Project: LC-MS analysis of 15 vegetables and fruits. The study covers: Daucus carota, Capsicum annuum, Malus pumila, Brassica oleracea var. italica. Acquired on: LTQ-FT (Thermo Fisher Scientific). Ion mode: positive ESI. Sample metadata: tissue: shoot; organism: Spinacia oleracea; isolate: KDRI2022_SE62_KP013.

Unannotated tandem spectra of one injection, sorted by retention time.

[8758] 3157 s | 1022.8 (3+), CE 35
948.7(24)
974.0(40)
978.8(26)
979.7(24)
984.9(91)
985.6(82)
988.0(100)
989.7(54)
990.3(81)
1002.0(29)
1008.0(98)
1263.9(28)
1265.5(25)
1350.8(44)
1363.7(34)
1435.8(41)
1436.6(31)
1477.3(43)

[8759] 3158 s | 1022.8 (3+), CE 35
941.5(22)
974.2(26)
979.3(28)
982.4(20)
984.8(32)
985.6(88)
987.7(19)
988.4(55)
990.2(100)
1007.9(44)
1008.6(24)
1011.2(28)
1013.8(28)
1350.8(21)
1435.8(33)
1436.9(24)
1477.3(23)
1478.1(17)

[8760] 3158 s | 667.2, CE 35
330.1(10)
345.1(100)
521.0(34)

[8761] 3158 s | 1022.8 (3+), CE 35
941.0(19)
957.1(16)
974.2(20)
978.9(18)
982.3(27)
984.9(38)
985.8(100)
988.4(69)
990.1(60)
990.9(25)
1007.9(38)
1008.6(42)
1013.8(21)
1351.1(26)
1363.5(31)
1435.9(20)
1436.8(19)
1477.6(17)

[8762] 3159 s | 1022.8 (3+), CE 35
941.0(22)
970.2(15)
973.9(23)
975.1(15)
978.4(21)
979.3(21)
981.8(22)
985.2(100)
987.9(63)
989.9(66)
1001.9(17)
1007.7(64)
1011.0(15)
1350.7(46)
1363.2(24)
1411.0(14)
1435.8(43)
1477.3(24)

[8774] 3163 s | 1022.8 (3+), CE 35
941.1(22)
966.5(14)
979.0(23)
981.7(19)
985.5(100)
987.9(37)
988.7(30)
989.9(34)
990.5(36)
1007.6(33)
1008.3(39)
1011.3(17)
1350.7(21)
1351.6(16)
1363.3(21)
1435.8(27)
1436.7(18)
1477.4(19)

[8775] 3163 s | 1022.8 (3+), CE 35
941.1(25)
973.9(25)
978.8(28)
979.6(22)
980.7(25)
984.9(57)
985.6(100)
988.1(67)
989.9(66)
990.6(23)
1007.8(62)
1008.6(29)
1011.5(20)
1180.2(20)
1350.7(21)
1435.5(21)
1436.4(40)
1477.2(25)

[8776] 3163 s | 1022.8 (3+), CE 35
941.4(22)
974.2(19)
975.8(14)
979.5(20)
980.4(14)
985.0(19)
985.8(100)
988.3(61)
989.6(23)
990.5(67)
1007.8(24)
1008.4(40)
1011.2(18)
1013.9(25)
1351.3(32)
1363.8(22)
1436.7(30)
1477.7(34)

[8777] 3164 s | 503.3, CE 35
226.1(18)
259.4(21)
338.1(26)
367.2(19)
374.3(22)
392.2(19)
430.6(20)
444.1(23)
457.9(22)
459.4(45)
467.2(39)
475.4(49)
485.2(100)
486.3(44)
488.2(18)
489.0(22)
495.5(35)
503.1(24)

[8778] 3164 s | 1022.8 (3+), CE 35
948.5(23)
950.3(17)
962.3(22)
974.1(17)
978.5(27)
979.4(25)
981.8(24)
984.1(17)
985.2(100)
988.0(46)
989.8(91)
1007.7(66)
1008.4(16)
1265.2(21)
1351.1(22)
1362.9(19)
1435.8(47)
1477.2(24)

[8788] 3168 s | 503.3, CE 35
219.0(11)
237.3(11)
309.1(16)
331.2(22)
335.9(14)
353.2(13)
395.3(29)
406.4(14)
421.4(12)
439.1(21)
441.2(40)
449.6(21)
456.2(9)
457.2(56)
472.1(12)
475.3(9)
476.1(10)
485.2(100)

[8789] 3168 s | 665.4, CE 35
330.2(13)
345.1(69)
386.2(7)
417.3(24)
435.4(10)
450.1(9)
453.1(19)
471.2(91)
476.2(6)
488.8(6)
508.0(43)
576.9(11)
615.1(14)
628.5(11)
629.2(47)
632.4(26)
633.3(100)
647.3(39)

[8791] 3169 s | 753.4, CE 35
314.2(13)
397.4(97)
415.3(38)
576.7(27)
651.1(14)
655.8(18)
662.1(14)
690.9(19)
693.2(13)
703.2(13)
706.4(11)
707.2(12)
708.9(14)
720.3(12)
721.2(38)
734.4(59)
735.3(100)
737.2(35)

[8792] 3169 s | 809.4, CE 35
306.1(9)
395.0(9)
436.3(7)
462.2(5)
514.0(11)
589.5(5)
615.4(25)
620.0(5)
630.4(10)
633.2(35)
647.3(15)
747.5(9)
764.7(7)
765.6(13)
776.0(11)
777.3(100)
791.2(43)
794.5(14)

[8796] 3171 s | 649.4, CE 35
394.8(5)
400.4(4)
401.4(6)
439.0(6)
457.1(65)
494.5(4)
503.2(8)
508.7(4)
549.1(9)
567.0(27)
567.7(9)
585.0(17)
602.9(100)
603.6(4)
604.8(8)
613.3(6)
617.2(22)
631.3(95)

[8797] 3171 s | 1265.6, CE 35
455.1(100)
1102.3(90)
1233.3(92)

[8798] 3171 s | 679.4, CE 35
395.4(8)
431.2(6)
441.2(4)
457.2(11)
464.3(13)
490.3(8)
503.0(12)
504.2(6)
508.0(7)
522.1(47)
526.1(6)
611.3(5)
629.3(10)
633.0(4)
642.6(4)
643.3(15)
647.3(100)
661.1(40)

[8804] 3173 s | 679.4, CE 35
357.3(4)
401.1(4)
457.3(4)
464.3(10)
490.1(12)
503.1(11)
504.4(6)
508.1(10)
521.5(7)
522.2(36)
603.1(7)
611.4(5)
629.2(10)
633.2(7)
642.8(6)
643.5(4)
647.2(100)
661.2(27)

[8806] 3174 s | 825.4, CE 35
284.3(100)
453.1(55)
463.9(50)
541.3(43)
645.3(25)
696.5(50)
766.8(70)
793.0(25)
825.6(84)

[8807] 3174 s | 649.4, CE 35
345.0(9)
371.0(27)
395.1(10)
401.3(13)
434.4(9)
457.4(31)
467.3(10)
485.0(11)
494.3(30)
510.2(12)
522.1(20)
567.4(22)
602.1(30)
603.1(100)
605.4(13)
617.2(80)
630.9(28)
631.5(54)

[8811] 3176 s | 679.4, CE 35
401.3(3)
464.1(9)
490.2(6)
503.4(4)
504.2(8)
507.8(9)
520.9(6)
522.3(40)
587.2(3)
603.2(8)
629.1(11)
643.0(7)
646.7(10)
647.3(100)
661.1(16)

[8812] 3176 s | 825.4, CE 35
325.0(39)
457.3(63)
552.5(25)
593.4(35)
631.1(70)
733.5(22)
752.9(67)
757.2(100)
775.1(69)
792.8(32)
793.5(100)

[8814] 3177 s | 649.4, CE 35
294.0(14)
338.4(16)
339.0(14)
374.1(30)
421.0(13)
455.4(11)
457.3(98)
492.3(12)
510.3(14)
567.3(14)
584.9(22)
591.3(13)
602.8(62)
603.5(36)
605.5(27)
617.4(27)
626.6(24)
631.4(100)

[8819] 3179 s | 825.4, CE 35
457.3(7)
506.1(6)
603.1(6)
613.3(16)
627.1(11)
631.2(17)
637.4(5)
645.1(10)
648.8(4)
649.6(7)
663.1(100)
765.5(5)
775.3(12)
781.3(4)
792.5(12)
793.2(85)
795.3(4)
807.3(20)

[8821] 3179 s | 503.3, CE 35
329.1(100)
424.2(4)
440.2(8)
442.3(11)
457.3(4)
458.2(45)
468.2(3)
486.1(19)

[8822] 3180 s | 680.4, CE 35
338.1(7)
404.0(8)
465.2(16)
468.2(7)
490.5(21)
504.1(9)
522.0(20)
532.1(8)
536.3(9)
582.3(10)
589.9(21)
630.5(13)
634.3(8)
638.3(10)
646.7(12)
648.0(100)
652.7(50)
661.9(17)

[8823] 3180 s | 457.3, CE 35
187.0(12)
189.0(17)
201.1(17)
203.1(29)
204.1(17)
263.2(17)
264.2(12)
376.4(14)
393.4(27)
394.3(56)
396.4(21)
411.3(35)
412.3(100)
414.4(22)
421.2(15)
422.3(50)
439.4(43)
440.3(84)

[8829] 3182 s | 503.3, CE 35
329.1(100)
424.2(5)
440.2(11)
442.3(14)
457.4(6)
458.3(41)
486.1(16)

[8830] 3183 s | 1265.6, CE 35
824.3(100)

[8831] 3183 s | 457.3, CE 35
201.1(9)
202.0(9)
203.1(25)
204.2(14)
219.1(8)
263.2(18)
264.2(12)
376.3(14)
393.3(14)
394.2(55)
396.3(18)
411.2(31)
412.3(100)
414.3(18)
421.3(14)
422.4(46)
439.4(32)
440.3(83)

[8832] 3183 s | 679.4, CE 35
331.5(7)
340.2(9)
358.4(7)
457.1(9)
465.1(8)
482.3(7)
483.2(7)
504.5(6)
505.2(6)
508.2(6)
523.4(11)
582.2(7)
588.1(7)
591.9(16)
630.4(10)
644.1(9)
648.2(100)
662.1(26)

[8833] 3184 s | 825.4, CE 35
463.4(22)
576.3(77)
578.2(47)
587.8(42)
600.1(37)
631.0(67)
631.6(51)
650.2(44)
651.6(24)
664.3(85)
669.0(43)
694.2(22)
740.5(100)
772.2(69)
793.7(27)
794.4(58)
808.5(74)
825.6(34)

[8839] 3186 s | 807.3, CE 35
613.2(39)
645.1(27)
652.2(5)
684.2(10)
775.2(100)

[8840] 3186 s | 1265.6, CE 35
494.4(100)
957.9(39)
1165.4(21)
1180.2(97)

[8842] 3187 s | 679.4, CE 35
315.2(7)
465.4(4)
490.3(5)
491.2(5)
493.5(5)
495.3(5)
504.3(10)
509.2(7)
523.2(24)
524.8(10)
527.3(5)
531.2(7)
614.0(5)
630.2(15)
644.3(10)
648.1(100)
662.3(40)
663.7(5)

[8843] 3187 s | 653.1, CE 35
330.1(9)
345.1(100)
521.1(25)

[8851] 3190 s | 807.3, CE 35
613.2(31)
645.3(28)
652.2(5)
684.2(8)
775.2(100)

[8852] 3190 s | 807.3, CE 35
613.2(25)
614.3(24)
645.2(16)
646.2(18)
652.2(3)
653.3(4)
684.2(5)
685.3(5)
775.3(69)
776.2(100)

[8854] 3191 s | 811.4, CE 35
360.3(4)
372.5(8)
442.2(8)
478.6(5)
525.5(4)
545.0(10)
563.1(4)
572.2(7)
614.0(12)
615.0(24)
616.4(6)
648.1(7)
649.2(5)
707.3(4)
767.3(5)
775.0(11)
779.3(100)
811.6(6)

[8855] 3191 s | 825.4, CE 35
278.2(19)
299.1(32)
474.2(19)
529.2(18)
601.0(16)
604.4(32)
632.3(89)
646.5(16)
650.2(54)
663.8(100)
664.4(76)
678.6(18)
722.4(20)
728.6(40)
740.3(25)
794.3(58)
808.6(66)
809.3(23)

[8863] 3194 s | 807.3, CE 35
613.2(29)
645.3(19)
652.2(4)
684.2(7)
775.2(100)

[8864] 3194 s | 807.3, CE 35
613.2(27)
614.3(8)
645.2(17)
646.2(3)
652.2(4)
684.2(5)
775.2(100)
776.2(36)

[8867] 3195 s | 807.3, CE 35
613.2(4)
614.2(9)
615.3(20)
646.2(4)
647.2(12)
654.4(4)
686.2(5)
776.5(13)
777.3(100)

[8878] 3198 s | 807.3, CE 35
613.2(29)
614.2(14)
645.2(16)
646.3(6)
652.2(4)
684.2(6)
775.2(100)
776.2(61)

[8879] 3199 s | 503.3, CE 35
203.1(9)
377.5(3)
395.3(7)
423.0(11)
439.4(17)
441.3(21)
457.3(100)
459.0(3)
467.4(5)
485.0(27)

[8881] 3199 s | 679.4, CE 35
303.2(4)
341.1(6)
490.1(3)
492.2(3)
508.1(6)
522.1(11)
524.4(4)
530.0(5)
603.2(4)
611.2(5)
625.4(4)
629.2(19)
643.2(16)
647.2(73)
661.2(100)

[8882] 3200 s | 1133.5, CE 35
925.4(63)
957.4(17)
971.2(64)
978.2(44)
1011.3(55)
1083.5(100)
1101.5(78)

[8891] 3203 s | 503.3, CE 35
173.0(4)
377.2(4)
395.3(6)
421.2(4)
423.3(17)
439.3(24)
441.3(35)
457.2(100)
467.4(5)
476.2(4)
485.0(49)
486.2(6)

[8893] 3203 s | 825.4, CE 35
397.5(39)
415.4(21)
471.4(6)
595.2(17)
631.2(75)
662.7(46)
663.4(100)
673.5(7)
674.6(16)
685.8(47)
712.5(45)
734.6(27)
757.4(5)
763.4(15)
775.1(10)
787.7(18)
793.3(81)
807.2(25)

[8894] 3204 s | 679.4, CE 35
321.1(3)
341.1(6)
439.3(4)
457.2(6)
464.3(3)
491.3(3)
492.2(11)
503.1(4)
508.2(7)
522.1(11)
524.2(5)
611.2(5)
615.3(5)
625.4(5)
629.2(23)
643.2(18)
647.2(100)
661.1(89)

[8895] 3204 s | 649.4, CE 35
395.2(3)
401.3(5)
413.4(3)
421.1(4)
439.1(10)
456.7(17)
457.3(51)
493.7(3)
494.5(8)
503.2(9)
567.1(21)
584.8(11)
599.2(12)
603.0(79)
613.2(8)
617.3(11)
620.9(3)
631.3(100)

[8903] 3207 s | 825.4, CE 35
397.4(16)
415.6(11)
469.2(14)
491.9(19)
498.5(18)
547.2(10)
571.0(10)
600.2(12)
631.2(25)
644.4(10)
649.2(13)
663.2(100)
715.3(13)
727.4(14)
756.9(23)
781.3(10)
793.3(41)
807.4(13)

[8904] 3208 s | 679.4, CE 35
321.2(3)
371.2(3)
457.3(7)
464.2(4)
490.1(3)
491.3(9)
492.2(25)
503.3(5)
508.2(14)
522.2(11)
611.3(4)
615.2(13)
625.5(3)
629.2(19)
643.2(11)
647.1(100)
661.1(60)

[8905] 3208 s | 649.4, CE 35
438.8(5)
439.4(7)
457.2(69)
490.2(4)
492.3(4)
503.3(5)
508.0(4)
526.1(3)
549.3(3)
567.1(27)
585.1(9)
599.2(13)
602.4(6)
603.0(78)
617.1(9)
630.6(9)
631.2(100)

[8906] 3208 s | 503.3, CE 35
329.1(97)
343.0(11)
396.1(8)
422.5(9)
428.2(8)
440.1(20)
442.3(22)
445.4(9)
455.4(10)
458.2(100)
459.0(12)
460.3(15)
468.5(19)
472.2(28)
476.4(8)
486.1(64)
487.9(8)
495.0(11)

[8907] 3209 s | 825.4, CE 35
406.3(12)
457.3(21)
578.4(19)
584.3(12)
608.4(13)
618.9(16)
631.4(11)
663.2(34)
664.3(51)
684.7(11)
694.6(23)
740.5(9)
757.3(12)
782.3(15)
791.4(18)
794.2(100)
808.3(36)
809.2(11)

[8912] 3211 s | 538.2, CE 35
361.1(6)
362.1(17)
373.0(11)
465.2(6)
506.1(100)
510.1(4)
520.2(7)

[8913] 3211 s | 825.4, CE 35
358.5(12)
413.3(8)
475.1(19)
489.2(13)
498.7(7)
505.0(12)
509.2(9)
575.7(19)
588.7(10)
626.8(42)
631.3(37)
645.0(18)
649.7(9)
662.2(7)
663.2(100)
793.4(23)
807.5(49)
811.3(40)

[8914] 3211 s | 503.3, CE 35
189.1(18)
323.2(19)
329.1(100)
343.1(18)
396.4(16)
406.3(13)
410.3(14)
428.4(13)
440.3(29)
442.1(21)
458.2(80)
460.4(39)
472.1(64)
473.2(10)
476.3(22)
486.1(80)
487.5(10)
494.5(21)

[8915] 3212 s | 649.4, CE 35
395.3(3)
421.3(4)
439.0(5)
457.2(64)
492.2(4)
503.1(9)
549.2(4)
567.2(28)
585.1(13)
599.3(8)
602.4(3)
603.0(76)
605.3(3)
613.2(4)
617.3(19)
631.2(100)

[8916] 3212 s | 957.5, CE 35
309.4(41)
407.0(27)
435.4(16)
456.9(40)
549.6(16)
625.3(40)
632.2(49)
633.5(57)
659.3(19)
671.3(29)
709.2(23)
785.6(17)
794.3(38)
795.1(100)
795.8(15)
925.4(87)
930.3(20)
939.3(39)

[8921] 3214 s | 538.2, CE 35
341.2(3)
362.2(7)
373.1(12)
465.2(7)
506.1(100)
510.2(4)
520.3(5)

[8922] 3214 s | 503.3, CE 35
189.0(5)
204.1(4)
329.1(17)
375.0(4)
378.4(4)
396.2(5)
410.2(5)
424.3(7)
440.3(22)
441.2(5)
442.2(23)
455.1(6)
458.1(100)
460.2(34)
461.2(4)
472.2(24)
486.1(47)
495.7(4)

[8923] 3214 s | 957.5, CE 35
407.3(30)
409.4(57)
435.3(80)
442.9(38)
549.2(99)
611.1(22)
671.1(65)
758.4(52)
781.4(33)
793.7(79)
795.7(27)
842.5(38)
873.4(68)
897.3(30)
939.1(100)

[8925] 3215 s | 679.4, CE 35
372.2(4)
458.3(5)
465.3(4)
491.1(6)
492.3(12)
493.4(18)
504.1(5)
508.3(3)
509.3(3)
523.1(13)
616.2(8)
630.2(12)
644.2(8)
648.1(100)
662.2(31)

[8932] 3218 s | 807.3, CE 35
567.4(7)
595.3(64)
599.3(3)
613.2(22)
627.2(84)
645.2(10)
775.2(100)

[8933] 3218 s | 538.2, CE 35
362.2(4)
373.1(10)
465.2(5)
506.1(100)
520.3(5)

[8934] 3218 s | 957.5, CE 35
337.1(10)
423.1(56)
435.2(50)
476.3(14)
477.2(47)
535.4(25)
549.2(46)
612.9(9)
632.2(8)
641.4(25)
746.1(40)
750.4(25)
796.3(14)
825.1(14)
828.9(50)
842.9(23)
913.3(100)
921.5(89)

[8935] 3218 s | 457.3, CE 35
201.1(6)
202.1(8)
203.1(9)
204.3(9)
220.0(7)
261.1(7)
263.2(10)
264.2(12)
323.1(6)
376.3(10)
393.4(7)
394.3(50)
396.3(21)
412.2(100)
414.2(19)
422.4(45)
439.3(6)
440.3(82)

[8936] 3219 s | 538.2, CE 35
373.1(4)
374.0(6)
466.3(7)
506.4(9)
507.2(100)
511.2(3)
521.2(7)

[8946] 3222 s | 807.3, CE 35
472.2(4)
567.3(9)
595.3(67)
599.2(3)
613.2(23)
627.2(83)
645.2(12)
775.3(100)

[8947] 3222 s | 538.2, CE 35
373.1(6)
374.2(9)
466.2(7)
506.4(19)
507.1(100)
521.2(7)

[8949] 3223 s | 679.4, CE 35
372.7(5)
414.4(5)
440.3(6)
442.3(6)
457.1(6)
458.4(8)
491.3(4)
493.3(6)
504.0(10)
522.1(4)
523.3(13)
556.9(5)
592.7(4)
616.1(6)
630.1(24)
644.2(7)
648.1(100)
662.2(43)

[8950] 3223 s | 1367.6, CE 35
882.3(71)
1076.4(21)
1126.3(100)
1203.7(43)
1235.4(72)
1280.6(21)
1334.5(57)
1340.1(85)
